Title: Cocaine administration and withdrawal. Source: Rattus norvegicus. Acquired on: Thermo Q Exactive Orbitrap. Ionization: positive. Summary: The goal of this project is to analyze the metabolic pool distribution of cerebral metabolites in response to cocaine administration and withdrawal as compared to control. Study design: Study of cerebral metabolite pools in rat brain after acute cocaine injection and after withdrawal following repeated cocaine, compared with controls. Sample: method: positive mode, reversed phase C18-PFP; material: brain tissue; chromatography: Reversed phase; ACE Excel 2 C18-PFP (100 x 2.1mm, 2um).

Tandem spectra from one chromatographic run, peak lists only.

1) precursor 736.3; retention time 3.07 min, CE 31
mz,intensity
722.9,25
719.0,7
717.6,77
717.0,20
711.9,10
711.1,7
683.4,23
682.7,63
679.5,49
678.6,17
675.1,9
674.0,7
662.4,7
660.4,12
611.2,11
606.3,8
605.6,27
568.8,100
550.1,6
548.3,6
547.0,20
530.3,11
519.4,6
493.1,7
477.1,7
476.2,28
459.0,12
449.3,6
448.3,19
447.5,6
431.3,12
430.6,5
378.2,7
377.2,43
332.1,6
214.0,5

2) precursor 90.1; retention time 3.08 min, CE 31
mz,intensity
73.1,7
72.1,100
62.1,51
61.3,30
60.4,2
59.3,2
58.2,3
57.2,3

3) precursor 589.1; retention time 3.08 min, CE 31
mz,intensity
578.5,13
574.9,3
572.5,2
570.7,12
568.7,100
566.3,4
565.6,2
563.8,3
563.0,3
562.1,4
555.3,5
548.2,4
547.2,9
546.5,4
539.1,2
538.2,12
533.7,3
532.7,4
530.1,4
518.3,2
509.7,4
495.5,6
493.3,3
481.7,4
477.2,4
476.1,14
459.0,8
449.3,2
448.1,5
431.2,2
430.2,3
426.8,9
377.2,7
214.2,5

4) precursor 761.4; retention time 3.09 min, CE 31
mz,intensity
751.8,7
748.9,17
748.1,28
746.5,9
745.6,8
717.9,34
717.2,32
713.5,8
712.3,24
711.3,100
710.6,7
706.9,11
679.5,39
673.3,6
660.2,12
648.2,13
631.3,9
630.2,15
613.2,6
611.4,14
606.3,9
605.5,21
578.1,9
577.1,23
569.6,5
568.7,64
563.5,13
562.5,8
560.2,16
559.1,37
542.3,6
479.3,6
478.3,20
460.2,13
377.2,14
315.2,7

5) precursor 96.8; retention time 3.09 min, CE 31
mz,intensity
97.0,10
79.0,75
69.1,100
68.1,8
55.2,49

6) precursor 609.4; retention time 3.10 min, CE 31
mz,intensity
600.0,32
599.2,58
596.0,7
595.1,36
590.9,5
589.0,6
585.8,8
583.2,8
578.3,11
577.2,28
570.5,9
569.4,34
568.6,100
566.3,12
565.3,8
564.3,5
562.3,5
561.5,5
560.3,13
559.2,18
549.9,7
538.3,24
536.2,6
533.9,5
532.2,12
529.4,6
509.7,6
496.2,5
495.5,11
478.2,11
454.5,7
437.4,7
426.7,13
377.2,7
277.9,7
201.2,9

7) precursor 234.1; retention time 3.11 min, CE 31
mz,intensity
217.1,100

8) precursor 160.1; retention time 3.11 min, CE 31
mz,intensity
114.3,100

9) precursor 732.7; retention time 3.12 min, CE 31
mz,intensity
723.5,12
719.2,10
713.1,69
712.5,38
708.2,7
707.3,16
680.0,8
679.3,100
675.9,10
674.7,96
663.4,8
662.3,11
656.5,8
655.7,17
607.3,14
606.5,24
601.4,15
600.7,28
599.6,9
564.3,82
563.6,50
558.1,11
548.2,10
547.2,26
530.3,15
529.7,8
477.2,11
476.2,44
459.1,16
448.3,26
432.4,14
431.2,30
430.4,12
378.1,17
377.3,48
214.2,7

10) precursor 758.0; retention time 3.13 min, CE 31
mz,intensity
748.7,6
744.7,21
743.8,17
742.2,10
736.0,5
732.1,7
713.8,6
712.7,50
707.8,100
703.4,20
675.1,21
674.4,12
655.6,8
648.3,7
631.2,6
630.2,15
613.3,5
606.7,12
600.9,23
599.6,5
578.2,10
577.2,22
564.4,31
563.7,24
563.1,5
561.2,5
560.2,12
559.2,28
542.5,10
479.3,4
478.3,23
460.2,7
450.2,7
430.5,4
377.3,5
315.1,7

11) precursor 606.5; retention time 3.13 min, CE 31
mz,intensity
596.6,4
595.9,15
595.1,32
594.3,8
591.7,24
590.7,3
588.4,4
587.4,4
586.4,3
585.4,3
583.6,5
582.7,4
578.3,10
577.2,20
568.8,6
567.1,6
564.1,100
562.6,14
560.2,4
559.3,14
558.1,6
555.0,4
543.2,4
534.9,19
532.4,11
530.6,4
506.3,7
492.1,7
478.3,9
451.4,4
430.4,6
423.4,4
377.2,5
278.0,4
201.1,6
173.2,4

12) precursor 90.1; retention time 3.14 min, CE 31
mz,intensity
90.1,4
73.1,3
72.1,100
62.1,62
61.4,28
60.5,7
57.1,3
